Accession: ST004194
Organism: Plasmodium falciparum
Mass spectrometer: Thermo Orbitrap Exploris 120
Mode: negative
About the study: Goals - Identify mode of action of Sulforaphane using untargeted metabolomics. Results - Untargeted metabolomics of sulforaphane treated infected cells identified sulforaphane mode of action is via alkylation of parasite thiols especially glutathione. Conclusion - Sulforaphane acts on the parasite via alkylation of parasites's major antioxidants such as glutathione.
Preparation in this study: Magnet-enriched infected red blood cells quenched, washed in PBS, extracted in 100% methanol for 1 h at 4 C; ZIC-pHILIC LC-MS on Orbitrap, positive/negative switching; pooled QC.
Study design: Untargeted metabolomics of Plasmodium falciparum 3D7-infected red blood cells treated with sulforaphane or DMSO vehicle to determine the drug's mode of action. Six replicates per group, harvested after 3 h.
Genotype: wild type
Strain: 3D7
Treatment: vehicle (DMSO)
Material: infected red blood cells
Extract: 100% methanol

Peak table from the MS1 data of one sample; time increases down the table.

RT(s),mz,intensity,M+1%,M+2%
710,599.366,2.4e5,29,-
710,802.512,1.7e5,47,-
710,757.552,1.7e5,-,-
710,414.066,9.3e4,-,-
710,352.053,8.6e4,-,-
711,576.344,6.4e5,26,-
711,233.078,3.0e5,-,-
711,592.348,1.0e5,-,-
711,233.016,9.9e4,-,-
711,547.317,9.3e4,-,-
711,176.817,8.9e4,-,-
711,449.080,7.3e4,-,-
712,166.984,2.6e5,-,-
712,124.007,9.5e4,-,-
712,281.031,8.8e4,-,-
712,91.030,7.2e4,-,-
713,282.157,1.3e5,-,-
713,818.517,8.9e4,-,-
713,969.705,6.1e4,-,-
714,229.012,3.0e5,-,-
714,201.986,3.0e5,-,-
714,322.045,2.8e5,13,-
714,758.556,8.4e4,-,-
714,324.995,7.2e4,-,-
714,473.189,6.6e4,-,-
715,303.013,2.2e5,-,-
715,161.994,1.5e5,-,-
715,346.977,1.3e5,-,-
715,466.014,6.3e4,-,-
716,745.513,6.9e4,51,-
717,267.958,3.1e5,-,-
717,679.504,1.9e5,-,-
717,474.184,8.1e4,-,-
717,386.969,7.6e4,-,-
718,172.958,2.6e5,-,-
718,158.025,1.0e5,-,-
718,761.428,9.4e4,-,-
718,237.091,9.0e4,-,-
718,592.321,7.6e4,44,-
718,795.433,2.1e5,48,-
718,195.906,1.9e5,-,-
718,307.085,1.3e5,-,-
718,95.980,1.2e5,-,-
718,392.043,1.1e5,-,-
718,192.911,6.9e4,-,-
718,567.270,6.4e4,-,-
718,647.242,6.3e4,-,-
719,741.496,3.1e5,22,-
719,307.951,2.3e5,-,-
719,188.939,2.2e5,-,-
719,339.039,2.0e5,-,-
719,162.960,1.7e5,-,-
719,174.088,1.6e5,-,-
719,540.206,1.6e5,31,-
719,413.915,1.4e5,-,-
719,134.047,1.2e5,-,-
719,312.914,1.2e5,-,-
719,479.886,9.4e4,-,-
719,466.986,6.5e4,-,-
719,176.044,6.2e4,-,-
720,228.932,6.5e5,-,-
720,226.164,3.0e5,-,-
720,334.896,2.6e5,-,-
720,516.331,2.5e5,17,-
720,294.904,1.9e5,-,-
720,400.868,1.8e5,-,-
720,305.087,1.7e5,-,-
720,782.540,1.5e5,-,-
720,268.924,1.3e5,-,-
720,399.250,1.2e5,-,-
720,373.922,1.2e5,-,-
720,361.021,1.1e5,-,-
720,206.950,1.0e5,-,-
720,144.028,8.6e4,-,-
720,440.861,8.2e4,-,-
720,75.278,7.8e4,-,-
720,171.848,7.5e4,-,-
720,519.989,7.5e4,-,-
720,401.014,7.2e4,-,-
720,498.007,6.7e4,-,-
721,74.025,6.0e5,-,-
721,556.372,4.6e5,33,-
721,500.236,1.4e5,-,-
721,278.001,6.9e4,-,-
722,103.004,3.3e5,-,-
722,264.908,2.5e5,-,-
722,231.060,1.6e5,-,-
722,370.873,1.6e5,-,-
722,304.901,1.2e5,-,-
722,436.844,9.1e4,-,-
722,330.880,8.0e4,-,-
722,303.935,6.8e4,-,-
723,142.917,2.6e5,-,-
723,140.919,2.4e5,-,-
723,406.849,1.3e5,-,-
723,340.877,1.1e5,-,-
723,259.971,8.9e4,-,-
723,388.027,6.7e4,-,-
724,219.062,6.6e5,-,-
724,387.117,2.9e5,-,-
724,246.073,1.9e5,-,-
724,112.040,1.2e5,-,-
724,424.815,1.0e5,-,-
724,360.141,8.2e4,-,-
724,175.025,7.9e4,-,-
724,467.158,7.5e4,-,-
724,223.994,7.5e4,-,-
724,228.063,7.0e4,-,-
725,116.929,6.6e5,-,-
725,259.022,6.0e5,-,-
725,191.020,3.5e5,-,-
725,549.306,2.4e5,30,-
725,178.894,6.4e4,-,-
725,202.012,6.4e4,-,-
726,100.986,5.2e5,-,-
726,167.851,1.5e5,-,-
726,222.765,1.0e5,-,-
726,93.001,7.8e4,-,-
726,469.196,7.0e4,-,-
727,389.177,4.6e5,15,-
727,169.849,2.0e5,-,-
727,170.997,1.4e5,-,-
727,224.763,1.2e5,-,-
727,178.815,1.1e5,-,-
727,534.805,7.9e4,-,-
727,751.759,7.7e4,-,-
728,375.161,6.2e5,18,-
728,356.999,2.2e5,-,-
728,403.192,1.9e5,-,-
728,512.823,9.9e4,-,-
728,822.729,8.7e4,-,-
728,653.782,8.4e4,-,-
728,664.773,7.7e4,-,-
728,357.141,6.4e4,-,-
729,197.895,6.2e5,-,-
729,178.884,4.0e5,-,-
729,366.045,3.4e5,-,-
729,690.798,3.1e5,-,-
729,194.900,2.9e5,-,-
729,158.925,2.0e5,-,-
729,608.836,1.8e5,-,-
729,826.772,1.5e5,-,-
729,514.333,1.3e5,-,-
729,957.722,1.2e5,-,-
729,702.771,1.1e5,-,-
729,691.779,9.8e4,-,-
729,969.694,9.6e4,-,-
729,265.148,8.5e4,-,-
729,414.846,8.0e4,-,-
729,194.951,8.0e4,-,-
729,909.715,7.9e4,-,-
729,593.802,6.9e4,-,-
729,750.777,6.2e5,-,-
729,701.789,4.3e5,16,-
729,510.859,3.7e5,-,-
729,728.795,3.6e5,-,-
729,848.754,3.1e5,-,-
729,739.786,3.0e5,-,-
729,390.900,2.9e5,-,-
729,799.766,2.8e5,-,-
729,543.832,2.7e5,-,-
729,679.807,2.6e5,-,-
729,990.695,2.4e5,-,-
729,581.830,2.0e5,-,-
729,859.745,1.9e5,-,-
729,334.880,1.6e5,-,-
729,837.763,1.4e5,-,-
729,897.743,1.3e5,-,-
729,1017.701,1.3e5,-,-
729,619.827,1.1e5,-,-
729,642.791,1.1e5,-,-
729,775.475,1.1e5,39,-
729,387.010,1.0e5,-,-
729,762.750,1.0e5,-,-
729,668.816,1.0e5,-,-
729,1006.710,1.0e5,-,-
729,740.768,9.8e4,-,-
729,1028.692,9.4e4,-,-
729,296.895,8.8e4,-,-
729,800.748,8.6e4,-,-
729,773.741,8.2e4,-,-
729,860.727,7.5e4,-,-
729,713.761,7.1e4,-,-
729,646.772,6.5e4,-,-
729,855.701,6.3e4,-,-
729,935.740,6.3e4,-,-
730,641.809,4.4e5,-,-
730,592.821,4.3e5,-,-
730,870.736,4.0e5,-,-
730,712.779,3.9e5,-,-
730,254.913,2.3e5,-,-
730,908.734,2.0e5,-,-
730,946.731,1.8e5,-,-
730,196.951,1.8e5,-,-
730,788.775,1.6e5,-,-
730,871.717,1.3e5,-,-
730,777.784,1.1e5,-,-
730,833.720,1.1e5,-,-
730,236.903,9.5e4,-,-
730,893.699,8.7e4,-,-
730,294.928,8.7e4,-,-
730,900.700,8.5e4,-,-
730,604.793,8.5e4,-,-
730,582.812,7.7e4,-,-
730,942.688,7.5e4,-,-
730,735.744,7.5e4,-,-
730,964.670,6.5e4,-,-
731,772.759,5.9e5,-,-
731,603.812,5.0e5,-,-
731,505.988,4.3e5,12,-
731,174.947,3.9e5,-,-
731,663.791,3.7e5,13,-
731,761.768,3.5e5,-,-
731,968.713,3.0e5,-,-
731,810.757,2.6e5,-,-
731,821.748,2.3e5,-,-
731,881.727,2.2e5,-,-
731,919.724,2.1e5,-,-
731,1012.677,1.8e5,-,-
731,930.716,1.6e5,-,-
731,1001.686,1.3e5,-,-
731,260.125,1.3e5,-,-
731,904.690,1.2e5,-,-
731,178.940,1.2e5,-,-
731,318.877,1.2e5,-,-
731,910.723,1.0e5,-,-
731,931.697,9.5e4,68,-
731,984.023,9.2e4,-,-
731,980.684,8.9e4,-,-
731,950.708,8.6e4,-,-
731,168.991,7.8e4,-,-
731,882.707,7.5e4,-,-
731,724.753,7.5e4,-,-
731,1013.659,7.3e4,-,-
731,575.801,6.2e4,-,-
732,892.718,3.8e5,-,-
732,614.803,3.7e5,-,-
732,289.033,3.4e5,-,-
732,98.974,2.7e5,-,-
732,723.771,2.7e5,-,-
732,783.750,2.6e5,-,-
732,843.730,2.3e5,-,-
732,941.707,2.1e5,-,-
732,979.704,2.0e5,-,-
732,832.739,1.8e5,-,-
732,505.835,1.6e5,-,-
732,1023.667,1.1e5,-,-
732,1034.658,1.0e5,-,-
732,958.036,1.0e5,-,-
732,885.391,7.6e4,-,-
732,900.046,7.5e4,-,-
732,953.679,7.3e4,-,-
732,494.844,6.4e4,-,-
733,696.764,6.0e5,-,-
733,794.741,4.5e5,-,-
733,565.814,3.4e5,-,-
733,625.794,3.1e5,-,-
733,96.972,2.8e5,-,-
733,914.700,2.7e5,-,-
733,636.785,2.5e5,-,-
733,734.762,2.4e5,-,-
733,745.753,2.3e5,-,-
733,952.698,1.8e5,-,-
733,963.688,1.8e5,-,-
733,865.712,1.6e5,-,-
733,876.704,1.3e5,-,-
733,96.972,1.2e5,-,-
733,844.711,8.7e4,-,-
733,467.035,8.6e4,-,-
733,795.723,6.6e4,-,-
734,358.869,5.9e5,-,-
734,718.746,4.2e5,-,-
734,516.825,3.8e5,-,-
734,527.817,3.3e5,-,-
734,587.796,3.0e5,-,-
734,816.723,3.0e5,-,-
734,685.773,2.4e5,-,-
734,936.682,2.1e5,-,-
734,346.125,2.1e5,-,-
734,854.721,1.9e5,-,-
734,707.755,1.8e5,-,-
734,925.691,1.6e5,-,-
734,903.709,1.6e5,-,-
734,767.734,1.5e5,-,-
734,756.744,1.5e5,-,-
734,805.732,1.5e5,-,-
734,974.679,1.4e5,-,-
734,898.685,1.3e5,-,-
734,887.694,1.2e5,-,-
734,985.670,1.1e5,-,-
734,947.672,1.1e5,-,-
734,125.899,9.4e4,-,-
734,954.685,8.5e4,-,-
734,418.849,8.4e4,-,-
734,834.726,6.3e4,-,-
734,969.655,6.2e4,-,-
735,620.769,5.6e5,-,-
735,740.728,3.5e5,-,-
735,538.808,3.3e5,-,-
735,467.837,3.1e5,-,-
735,647.776,3.0e5,-,-
735,549.798,2.7e5,-,-
735,658.766,2.6e5,-,-
735,609.778,2.6e5,-,-
735,838.705,2.6e5,-,-
735,180.952,2.4e5,-,-
735,729.737,2.2e5,-,-
735,680.749,1.9e5,-,-
735,669.758,1.8e5,-,-
735,778.725,1.5e5,-,-
735,860.687,1.4e5,-,-
735,789.717,1.4e5,-,-
735,958.664,1.3e5,-,-
735,340.859,1.3e5,-,-
735,849.696,1.3e5,-,-
735,827.714,1.2e5,-,-
735,800.708,1.2e5,-,-
735,429.840,1.0e5,-,-
735,909.676,1.0e5,-,-
736,500.810,6.9e5,-,-
736,380.851,4.8e5,-,-
736,642.751,4.0e5,-,-
736,762.710,3.0e5,-,-
736,451.822,2.6e5,-,-
736,560.789,2.4e5,-,-
736,582.771,2.2e5,-,-
736,440.831,2.2e5,-,-
736,784.693,2.1e5,-,-
736,489.819,2.1e5,-,-
736,571.781,2.1e5,-,-
736,331.863,2.0e5,-,-
736,511.801,2.0e5,-,-
736,593.762,2.0e5,-,-
736,631.760,1.7e5,-,-
736,220.900,1.7e5,-,-
736,691.740,1.7e5,-,-
736,653.742,1.3e5,-,-
736,391.842,1.2e5,-,-
736,811.698,1.1e5,-,-
736,751.719,1.1e5,-,-
736,833.680,9.5e4,-,-
736,882.670,9.2e4,-,-
737,522.792,6.9e5,-,-
737,300.885,6.2e5,-,-
737,342.854,3.4e5,-,-
737,664.733,3.1e5,-,-
737,473.804,2.7e5,-,-
737,462.812,2.5e5,-,-
737,362.850,2.5e5,-,-
737,566.756,2.5e5,-,-
737,686.715,2.4e5,-,-
737,413.824,2.4e5,-,-
737,533.783,2.2e5,-,-
737,615.744,2.2e5,-,-
737,484.795,2.2e5,-,-
737,533.253,2.0e5,27,-
737,555.765,1.8e5,-,-
737,604.753,1.7e5,-,-
737,806.675,1.5e5,-,-
737,702.731,1.5e5,-,-
737,373.841,1.5e5,-,-
737,724.717,1.3e5,-,-
737,795.683,1.2e5,-,-
737,773.701,1.2e5,-,-
737,735.706,1.2e5,-,-
737,326.873,1.2e5,-,-
737,757.685,9.5e4,-,-
737,527.971,9.0e4,-,-
737,817.668,8.7e4,-,-
737,577.747,7.9e4,-,-
737,855.663,6.7e4,-,-
737,232.130,6.3e4,-,-
738,424.815,6.1e5,-,-
738,508.797,3.8e5,-,-
738,406.827,2.3e5,-,-
738,495.785,2.2e5,-,-
738,531.255,2.2e5,-,-
738,435.806,2.0e5,-,-
738,708.697,2.0e5,-,-
738,366.856,1.9e5,-,-
738,626.735,1.9e5,-,-
738,488.788,1.6e5,-,-
738,477.797,1.4e5,-,-
738,675.724,1.3e5,-,-
738,572.771,1.3e5,-,-
738,828.656,1.2e5,-,-
738,548.768,1.2e5,-,-
738,537.777,1.1e5,-,-
738,637.726,1.0e5,-,-
738,821.658,1.0e5,-,-
738,506.777,9.9e4,-,-
738,324.866,9.1e4,-,-
738,519.788,8.9e4,-,-
738,442.825,7.9e4,-,-
739,399.829,2.5e5,-,-
739,417.818,2.3e5,-,-
739,355.852,2.3e5,-,-
739,742.068,2.2e5,-,-
739,344.862,1.5e5,-,-
739,154.062,1.5e5,-,-
